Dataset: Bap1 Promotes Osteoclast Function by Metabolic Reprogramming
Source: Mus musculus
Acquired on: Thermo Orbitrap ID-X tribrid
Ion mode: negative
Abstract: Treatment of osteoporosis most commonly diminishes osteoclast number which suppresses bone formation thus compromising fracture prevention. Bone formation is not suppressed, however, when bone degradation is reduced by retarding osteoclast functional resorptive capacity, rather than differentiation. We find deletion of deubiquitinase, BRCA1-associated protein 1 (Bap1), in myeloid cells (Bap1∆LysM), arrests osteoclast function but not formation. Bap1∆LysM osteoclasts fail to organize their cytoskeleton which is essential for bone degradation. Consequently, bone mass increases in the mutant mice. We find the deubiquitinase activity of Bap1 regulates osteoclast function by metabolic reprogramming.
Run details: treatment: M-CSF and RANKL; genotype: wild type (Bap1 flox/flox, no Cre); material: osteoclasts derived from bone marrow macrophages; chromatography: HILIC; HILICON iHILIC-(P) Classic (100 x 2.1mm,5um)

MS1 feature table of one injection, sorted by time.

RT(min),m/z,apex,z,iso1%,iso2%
9.11,326.347,1.3e3,-,-,-
9.11,215.937,1.3e3,-,-,-
9.14,112.052,2.2e4,-,-,-
9.14,87.009,1.3e4,-,-,-
9.14,548.868,6.7e3,-,-,-
9.14,112.937,5.9e3,-,-,-
9.14,156.942,2.8e3,-,-,-
9.17,210.992,2.5e3,-,-,-
9.17,272.934,2.2e3,-,-,-
9.17,83.014,1.4e3,-,-,-
9.20,592.830,1.7e3,-,-,-
9.23,156.950,5.6e3,-,-,-
9.23,338.989,4.0e3,-,-,-
9.23,572.813,1.9e3,-,-,-
9.23,612.761,1.5e3,-,-,-
9.27,174.961,5.5e3,-,-,-
9.27,570.849,4.3e3,-,-,-
9.27,156.950,3.8e3,-,-,-
9.27,201.136,2.7e3,-,-,-
9.27,194.869,1.9e3,-,-,-
9.27,572.810,1.8e3,-,-,-
9.27,199.957,1.7e3,-,-,-
9.27,207.015,1.4e3,-,-,-
9.30,130.087,1.9e4,-,-,-
9.30,91.040,9.6e3,-,-,-
9.30,174.988,4.3e3,-,-,-
9.30,358.906,2.9e3,-,-,-
9.30,282.252,1.9e3,-,-,-
9.30,133.052,1.8e3,-,-,-
9.30,141.067,1.6e3,-,-,-
9.30,296.882,1.4e3,-,-,-
9.33,93.001,1.9e4,-,-,-
9.33,121.041,1.7e4,-,-,-
9.33,96.977,6.6e3,-,-,-
9.33,110.036,2.1e3,-,-,-
9.33,209.009,2.0e3,-,-,-
9.33,356.907,1.9e3,-,-,-
9.33,351.311,1.8e3,-,-,-
9.33,161.082,1.5e3,-,-,-
9.33,746.812,1.3e3,-,-,-
